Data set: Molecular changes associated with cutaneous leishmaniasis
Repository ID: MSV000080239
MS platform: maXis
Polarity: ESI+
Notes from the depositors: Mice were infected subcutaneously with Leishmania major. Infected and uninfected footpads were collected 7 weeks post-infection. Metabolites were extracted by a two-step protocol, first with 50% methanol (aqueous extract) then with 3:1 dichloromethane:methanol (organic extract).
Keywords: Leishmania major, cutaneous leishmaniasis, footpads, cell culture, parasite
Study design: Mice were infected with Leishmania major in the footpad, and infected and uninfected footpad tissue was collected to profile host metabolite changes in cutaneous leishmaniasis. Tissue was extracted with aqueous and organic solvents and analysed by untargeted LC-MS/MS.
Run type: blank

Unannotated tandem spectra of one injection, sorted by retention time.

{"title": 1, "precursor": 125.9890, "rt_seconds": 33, "masses": [82.068, 84.943, 84.964, 85.032, 85.114, 102.974, 120.985], "heights": [10, 11, 100, 7, 4, 21, 10]}

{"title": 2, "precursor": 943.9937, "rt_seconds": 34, "masses": [256.973, 257.972, 260.032, 299.872, 354.913, 416.835, 426.911, 470.323, 524.284, 528.386, 539.872, 586.302, 598.914, 613.200, 631.752, 659.659, 751.613, 781.801, 789.970, 928.594, 941.988, 943.987], "heights": [8, 12, 11, 10, 8, 8, 13, 7, 10, 6, 8, 7, 4, 13, 14, 7, 6, 4, 7, 5, 8, 100]}

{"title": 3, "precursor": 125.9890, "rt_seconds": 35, "masses": [84.963, 102.974, 120.983], "heights": [100, 23, 14]}

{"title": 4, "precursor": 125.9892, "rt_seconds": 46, "masses": [84.962, 90.942, 97.081, 102.971, 120.988], "heights": [100, 10, 12, 7, 10]}

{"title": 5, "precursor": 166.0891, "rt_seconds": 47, "masses": [79.057, 80.061, 83.061, 84.963, 93.074, 102.971, 103.058, 103.999, 106.048, 108.959, 120.084, 122.076, 125.917, 133.983, 136.953, 138.995, 144.082, 166.089], "heights": [9, 4, 3, 71, 11, 7, 41, 4, 6, 3, 100, 3, 4, 4, 4, 7, 5, 4]}

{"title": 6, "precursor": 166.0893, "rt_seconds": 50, "masses": [79.058, 84.962, 91.061, 91.954, 93.073, 94.965, 95.051, 102.049, 102.965, 103.057, 104.062, 105.047, 118.946, 120.083, 120.985, 121.971, 125.988, 135.059, 136.975, 149.044, 154.971, 162.017], "heights": [5, 49, 9, 5, 5, 3, 4, 4, 6, 41, 4, 4, 9, 100, 6, 6, 4, 4, 3, 3, 6, 5]}

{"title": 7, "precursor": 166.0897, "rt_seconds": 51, "masses": [79.059, 84.962, 85.944, 90.951, 91.058, 92.062, 94.053, 97.012, 102.048, 102.973, 103.057, 105.047, 108.958, 118.946, 119.077, 119.963, 120.083, 120.982, 121.085, 125.990, 159.041], "heights": [5, 69, 5, 3, 4, 4, 3, 4, 4, 6, 28, 9, 4, 11, 3, 4, 100, 12, 11, 5, 4]}

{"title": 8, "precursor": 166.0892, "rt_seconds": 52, "masses": [79.057, 84.963, 102.967, 103.057, 104.062, 105.052, 120.084, 120.984, 125.982, 131.962, 136.958, 149.063], "heights": [6, 77, 5, 20, 4, 13, 100, 16, 4, 5, 5, 4]}

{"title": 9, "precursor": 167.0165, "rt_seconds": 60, "masses": [79.056, 84.963, 100.013, 102.973, 103.058, 120.084, 120.985, 121.971, 124.092, 126.071, 130.943, 133.981, 146.037], "heights": [6, 100, 7, 58, 18, 22, 14, 16, 6, 5, 7, 7, 9]}

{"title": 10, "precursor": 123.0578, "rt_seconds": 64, "masses": [78.036, 80.053, 89.000, 96.046, 123.057], "heights": [15, 100, 4, 5, 38]}

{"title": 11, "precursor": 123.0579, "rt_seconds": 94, "masses": [78.038, 80.052, 84.962, 96.043, 97.048, 123.059], "heights": [16, 41, 5, 11, 7, 100]}

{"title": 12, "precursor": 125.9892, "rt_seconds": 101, "masses": [79.000, 84.963, 102.974, 120.983], "heights": [5, 100, 25, 10]}

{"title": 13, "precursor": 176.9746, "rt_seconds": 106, "masses": [84.962, 90.952, 91.056, 95.009, 97.010, 99.004, 102.973, 107.956, 114.974, 118.964, 130.981, 134.993, 135.951, 143.066, 143.995, 148.978, 149.017, 152.965, 158.971, 159.943, 161.063], "heights": [100, 12, 86, 16, 12, 9, 12, 13, 14, 5, 20, 14, 11, 19, 12, 10, 10, 13, 33, 11, 8]}

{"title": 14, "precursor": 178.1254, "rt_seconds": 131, "masses": [84.961, 91.057, 92.061, 95.012, 96.884, 97.884, 105.047, 107.955, 119.051, 128.953, 139.964, 164.983, 166.999, 178.125], "heights": [6, 100, 7, 6, 3, 4, 5, 5, 41, 5, 6, 7, 5, 35]}

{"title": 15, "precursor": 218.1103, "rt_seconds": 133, "masses": [84.963, 87.972, 93.049, 105.037, 117.946, 121.107, 122.089, 124.972, 148.048, 154.122, 159.080, 161.061, 218.110], "heights": [45, 42, 56, 36, 35, 58, 64, 72, 43, 61, 43, 58, 100]}

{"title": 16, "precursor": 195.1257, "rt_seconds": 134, "masses": [77.039, 80.054, 85.948, 97.010, 105.049, 107.051, 107.081, 108.051, 113.027, 134.096, 135.046, 136.050, 138.094, 170.917], "heights": [4, 5, 4, 5, 7, 74, 3, 10, 4, 4, 100, 10, 5, 4]}

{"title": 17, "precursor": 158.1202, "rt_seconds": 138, "masses": [79.058, 81.073, 91.058, 93.073, 95.089, 96.094, 97.068, 105.051, 141.095], "heights": [5, 14, 5, 11, 100, 5, 5, 3, 5]}

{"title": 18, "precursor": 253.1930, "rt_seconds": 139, "masses": [79.058, 80.055, 81.072, 82.071, 83.063, 84.074, 85.068, 86.063, 95.020, 95.090, 99.047, 106.075, 109.077, 110.072, 112.088, 122.051, 123.120, 124.122, 125.060, 143.067, 147.118, 156.103, 166.967, 171.115, 178.017, 180.104, 182.098, 186.917, 189.120, 191.127, 204.138, 206.158, 207.084, 213.041, 242.160, 253.195], "heights": [16, 14, 52, 15, 14, 16, 11, 12, 14, 23, 21, 14, 16, 12, 10, 12, 83, 21, 13, 11, 13, 17, 13, 16, 11, 100, 11, 16, 12, 12, 10, 11, 14, 14, 12, 88]}

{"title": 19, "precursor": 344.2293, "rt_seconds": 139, "masses": [79.057, 81.074, 82.060, 83.087, 84.047, 84.085, 91.058, 93.074, 95.063, 95.089, 96.046, 97.069, 97.105, 99.010, 107.083, 111.052, 119.063, 123.083, 132.084, 133.089, 135.083, 136.085, 141.098, 142.124, 152.109, 153.095, 154.122, 158.121, 161.098, 170.120, 178.054, 188.118, 195.122, 197.085, 205.037, 342.095], "heights": [22, 30, 9, 40, 10, 17, 30, 33, 21, 100, 9, 27, 27, 13, 19, 9, 14, 12, 11, 13, 25, 10, 24, 21, 14, 19, 12, 16, 14, 49, 10, 11, 10, 10, 9, 11]}

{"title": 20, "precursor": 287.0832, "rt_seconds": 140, "masses": [78.080, 79.056, 81.013, 81.073, 83.054, 84.093, 93.074, 95.050, 97.008, 98.064, 99.085, 109.072, 111.023, 112.081, 113.074, 119.074, 123.081, 123.114, 135.024, 145.074, 147.085, 149.098, 168.106, 172.007, 177.070, 178.072, 179.129, 188.086, 198.116, 229.104, 231.061, 241.064, 262.098, 274.141, 285.133, 287.083], "heights": [4, 38, 8, 44, 3, 3, 4, 6, 98, 4, 9, 3, 62, 5, 4, 4, 8, 5, 8, 4, 6, 8, 6, 5, 100, 5, 4, 3, 3, 3, 5, 3, 4, 4, 4, 36]}

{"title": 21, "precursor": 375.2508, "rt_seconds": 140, "masses": [79.058, 81.074, 83.053, 83.089, 84.091, 86.064, 91.058, 95.089, 97.104, 100.078, 100.115, 107.088, 109.070, 109.104, 117.073, 123.083, 124.115, 125.099, 126.102, 130.066, 135.082, 142.125, 143.132, 151.081, 152.110, 153.092, 170.121, 171.124, 184.138, 188.130, 189.113, 228.164], "heights": [16, 11, 3, 50, 5, 6, 9, 7, 36, 9, 4, 22, 5, 8, 4, 4, 16, 28, 5, 4, 14, 28, 5, 4, 14, 9, 100, 13, 4, 12, 5, 4]}

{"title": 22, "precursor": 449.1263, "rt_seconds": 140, "masses": [79.056, 81.014, 81.073, 83.091, 95.055, 97.008, 99.083, 107.091, 110.097, 115.018, 123.081, 123.119, 135.025, 154.128, 170.119, 171.016, 174.993, 177.070, 178.076, 179.078, 255.055, 259.169, 273.069, 449.127], "heights": [15, 4, 43, 4, 4, 84, 20, 6, 3, 3, 3, 3, 13, 4, 4, 3, 4, 100, 5, 3, 4, 3, 9, 14]}

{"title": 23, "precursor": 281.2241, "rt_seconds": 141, "masses": [79.056, 81.072, 83.089, 84.084, 93.070, 95.088, 97.069, 98.996, 105.047, 110.060, 111.047, 112.081, 120.082, 121.066, 121.104, 123.121, 131.087, 133.089, 136.115, 138.095, 142.087, 149.087, 153.098, 161.096, 162.131, 163.105, 173.092, 178.123, 180.140, 208.136, 209.139, 211.136, 217.056, 246.089, 249.158, 281.225], "heights": [22, 61, 7, 38, 7, 18, 15, 7, 5, 12, 8, 9, 9, 7, 10, 100, 7, 6, 5, 8, 9, 5, 5, 6, 7, 5, 9, 5, 8, 70, 11, 7, 10, 6, 6, 22]}

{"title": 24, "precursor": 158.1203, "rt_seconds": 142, "masses": [74.941, 81.073, 82.069, 86.072, 95.088, 96.091, 97.070, 113.004, 113.063, 114.975, 117.962, 122.109, 122.974, 123.087, 125.963, 128.968, 134.979, 143.071, 144.096], "heights": [12, 6, 5, 7, 100, 7, 8, 6, 6, 7, 7, 4, 4, 11, 5, 4, 5, 6, 6]}

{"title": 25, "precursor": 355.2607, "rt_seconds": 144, "masses": [79.057, 81.073, 83.053, 83.088, 84.082, 85.067, 91.056, 93.073, 95.088, 97.068, 98.102, 105.072, 107.088, 109.103, 110.100, 119.089, 121.105, 123.083, 123.120, 125.100, 137.099, 140.108, 140.145, 154.126, 155.126, 168.141, 169.143, 170.121, 171.151, 182.156, 185.169, 187.139, 199.183, 320.224, 337.244, 355.260], "heights": [13, 36, 4, 7, 4, 4, 8, 11, 11, 5, 5, 6, 6, 18, 4, 7, 5, 4, 5, 6, 5, 7, 4, 47, 7, 100, 9, 6, 17, 16, 21, 4, 4, 4, 4, 7]}

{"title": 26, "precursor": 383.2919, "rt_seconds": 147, "masses": [79.057, 80.058, 81.073, 83.089, 84.083, 91.058, 93.073, 95.053, 95.088, 97.067, 97.105, 107.089, 109.067, 109.104, 110.102, 119.088, 121.103, 123.085, 135.123, 147.119, 154.125, 168.142, 171.152, 182.155, 185.169, 195.191, 196.172, 197.175, 199.181, 200.167, 210.191, 213.199, 348.256, 365.287, 366.263, 383.294], "heights": [7, 6, 33, 18, 5, 10, 16, 5, 43, 6, 12, 13, 5, 17, 6, 5, 10, 11, 5, 9, 62, 45, 13, 54, 7, 6, 100, 8, 6, 6, 6, 18, 8, 10, 6, 7]}

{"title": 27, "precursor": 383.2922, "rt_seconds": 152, "masses": [79.059, 81.073, 83.089, 84.085, 91.057, 92.060, 93.073, 95.088, 105.073, 107.089, 109.104, 119.087, 121.068, 121.103, 122.100, 123.082, 135.116, 136.116, 154.125, 168.142, 171.154, 172.017, 182.156, 183.162, 185.167, 196.172, 197.179, 199.184, 210.188, 213.199, 224.204, 227.213, 364.287, 381.200, 381.316, 383.290], "heights": [17, 58, 8, 9, 16, 10, 14, 26, 21, 15, 20, 10, 6, 8, 6, 7, 6, 7, 63, 48, 15, 8, 84, 8, 16, 100, 10, 13, 63, 26, 6, 7, 6, 6, 25, 11]}

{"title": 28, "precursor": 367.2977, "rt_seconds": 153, "masses": [79.058, 81.073, 83.088, 91.058, 93.073, 95.051, 95.089, 105.046, 105.073, 107.089, 109.103, 119.087, 121.105, 123.084, 123.120, 131.087, 133.104, 135.082, 135.121, 145.103, 147.119, 149.136, 154.124, 157.105, 159.119, 168.140, 171.153, 182.158, 196.173, 199.183, 213.201, 287.240, 315.235, 316.236, 333.245, 367.295], "heights": [100, 84, 26, 48, 90, 17, 72, 21, 56, 42, 20, 48, 30, 15, 12, 32, 31, 18, 25, 27, 17, 27, 30, 14, 19, 24, 12, 40, 57, 13, 15, 14, 58, 14, 30, 18]}

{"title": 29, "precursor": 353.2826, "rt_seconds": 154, "masses": [79.057, 81.074, 91.057, 93.074, 95.089, 105.075, 106.071, 107.088, 119.091, 121.104, 123.085, 125.097, 131.086, 133.106, 135.120, 137.098, 154.127, 159.120, 161.098, 163.113, 168.144, 171.155, 175.114, 177.130, 182.157, 183.174, 189.136, 196.173, 199.184, 272.248, 273.219, 301.222, 319.235, 351.173, 351.220, 353.280], "heights": [80, 94, 20, 70, 76, 50, 14, 61, 32, 43, 30, 15, 31, 20, 22, 17, 27, 17, 45, 17, 22, 26, 15, 19, 100, 18, 14, 15, 50, 14, 22, 44, 42, 17, 24, 29]}

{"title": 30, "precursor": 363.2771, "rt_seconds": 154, "masses": [79.057, 81.072, 84.085, 91.057, 93.040, 93.074, 95.090, 105.048, 107.089, 111.081, 118.999, 121.017, 122.017, 131.088, 133.105, 135.120, 137.012, 138.016, 138.994, 139.026, 145.105, 153.007, 154.005, 154.128, 155.022, 156.025, 156.999, 159.001, 170.988, 171.017, 172.017, 173.015, 182.157, 226.223, 251.150, 290.210], "heights": [7, 14, 3, 11, 5, 5, 12, 4, 4, 3, 7, 19, 4, 4, 5, 4, 32, 3, 4, 10, 3, 34, 6, 4, 62, 8, 20, 3, 4, 100, 8, 11, 5, 4, 6, 4]}

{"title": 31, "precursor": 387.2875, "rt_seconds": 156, "masses": [79.057, 81.073, 82.073, 83.053, 83.089, 91.056, 93.039, 93.074, 95.089, 96.060, 97.068, 101.062, 105.047, 106.067, 107.089, 109.106, 111.048, 111.086, 121.016, 121.104, 122.020, 135.119, 137.010, 138.990, 142.127, 153.005, 155.023, 157.001, 163.116, 171.017, 172.015, 173.015, 173.062, 215.094, 229.110, 231.122], "heights": [20, 40, 6, 9, 14, 13, 9, 24, 18, 8, 6, 6, 5, 15, 16, 11, 7, 9, 14, 6, 8, 5, 29, 5, 6, 32, 28, 9, 5, 100, 14, 6, 7, 6, 52, 14]}

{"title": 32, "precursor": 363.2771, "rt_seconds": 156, "masses": [75.028, 81.072, 86.064, 91.057, 93.038, 93.073, 95.089, 105.070, 119.000, 121.018, 137.012, 138.990, 139.026, 153.006, 155.021, 157.000, 171.017, 172.015, 172.999, 251.151], "heights": [3, 5, 3, 4, 7, 4, 4, 4, 4, 14, 29, 7, 5, 23, 48, 15, 100, 4, 5, 6]}

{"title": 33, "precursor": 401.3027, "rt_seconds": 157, "masses": [79.057, 80.059, 81.038, 81.073, 83.088, 91.057, 93.073, 95.089, 96.090, 97.104, 99.050, 105.048, 105.073, 107.089, 109.104, 111.044, 111.083, 114.094, 119.090, 121.066, 121.106, 123.085, 125.005, 131.086, 133.077, 133.107, 135.119, 137.098, 145.101, 163.117, 164.998, 170.120, 214.182, 228.199, 398.241, 399.245], "heights": [100, 16, 14, 93, 19, 48, 88, 63, 19, 13, 12, 28, 50, 35, 37, 14, 30, 13, 12, 14, 13, 19, 12, 14, 15, 15, 22, 14, 19, 19, 13, 17, 14, 11, 12, 78]}

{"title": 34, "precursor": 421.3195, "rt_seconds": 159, "masses": [81.073, 95.088, 125.074, 126.058, 208.148, 209.133, 210.116, 218.132, 219.117, 219.134, 260.155, 275.177, 292.205, 293.191, 302.187, 303.191, 376.263, 377.267, 394.274], "heights": [6, 6, 11, 4, 14, 15, 3, 12, 3, 4, 3, 10, 17, 16, 23, 3, 100, 28, 13]}

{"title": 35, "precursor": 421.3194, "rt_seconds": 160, "masses": [125.073, 126.058, 208.148, 209.132, 218.132, 275.181, 292.204, 293.194, 302.189, 376.261, 377.264, 394.271, 421.319], "heights": [5, 5, 6, 13, 6, 7, 15, 7, 11, 100, 20, 8, 5]}

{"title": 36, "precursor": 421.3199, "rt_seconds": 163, "masses": [91.056, 93.071, 125.075, 208.145, 209.131, 210.117, 218.132, 219.117, 275.176, 292.206, 293.185, 302.189, 303.193, 376.261, 377.268, 394.273, 421.317], "heights": [5, 4, 8, 5, 12, 5, 9, 4, 11, 10, 8, 11, 4, 100, 20, 8, 4]}

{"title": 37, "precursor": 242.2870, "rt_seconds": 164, "masses": [79.062, 81.072, 83.088, 88.082, 95.088, 113.012, 113.027, 118.056, 119.090, 128.115, 130.085, 131.088, 156.980, 162.002, 168.006, 192.043, 214.930, 224.209, 242.288], "heights": [5, 39, 6, 8, 7, 5, 10, 8, 5, 8, 6, 13, 3, 7, 4, 7, 7, 3, 100]}

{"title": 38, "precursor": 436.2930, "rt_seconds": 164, "masses": [75.950, 79.057, 81.073, 83.089, 92.051, 95.089, 99.049, 105.070, 107.062, 107.091, 109.107, 112.083, 125.074, 125.098, 135.085, 144.091, 161.134, 182.155, 191.129, 199.188, 208.142, 209.132, 210.187, 218.130, 219.115, 275.181, 276.183, 292.209, 293.184, 302.191, 318.245, 376.261, 377.265, 381.203, 392.254, 394.276], "heights": [4, 8, 7, 9, 3, 18, 7, 4, 4, 7, 4, 4, 14, 3, 4, 6, 3, 7, 4, 5, 17, 24, 5, 4, 4, 6, 5, 10, 5, 14, 4, 100, 17, 4, 3, 4]}

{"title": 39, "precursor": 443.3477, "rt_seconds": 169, "masses": [79.057, 81.075, 83.088, 86.101, 91.057, 93.073, 95.084, 98.072, 105.047, 105.073, 107.053, 108.075, 109.104, 111.086, 117.073, 119.091, 121.108, 123.085, 123.124, 124.088, 128.108, 134.998, 136.090, 136.120, 137.097, 139.113, 147.119, 149.132, 179.187, 188.122, 190.139, 199.157, 209.153, 292.202, 293.218, 329.324], "heights": [100, 39, 31, 16, 41, 57, 38, 20, 45, 17, 19, 14, 15, 17, 37, 27, 39, 29, 14, 17, 13, 18, 17, 16, 14, 24, 16, 13, 13, 16, 17, 13, 14, 20, 19, 13]}

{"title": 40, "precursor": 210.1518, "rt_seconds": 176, "masses": [74.999, 79.058, 81.038, 83.966, 91.059, 93.069, 95.052, 95.093, 96.055, 97.067, 97.104, 100.077, 105.044, 105.076, 110.095, 116.064, 117.968, 119.061, 123.085, 128.060, 129.069, 131.065, 131.089, 133.065, 140.029, 141.942, 147.081, 147.117, 157.110, 167.093, 181.126], "heights": [19, 30, 34, 10, 100, 17, 36, 21, 10, 17, 17, 14, 16, 14, 12, 22, 9, 14, 11, 14, 14, 6, 12, 10, 11, 11, 13, 51, 20, 8, 16]}
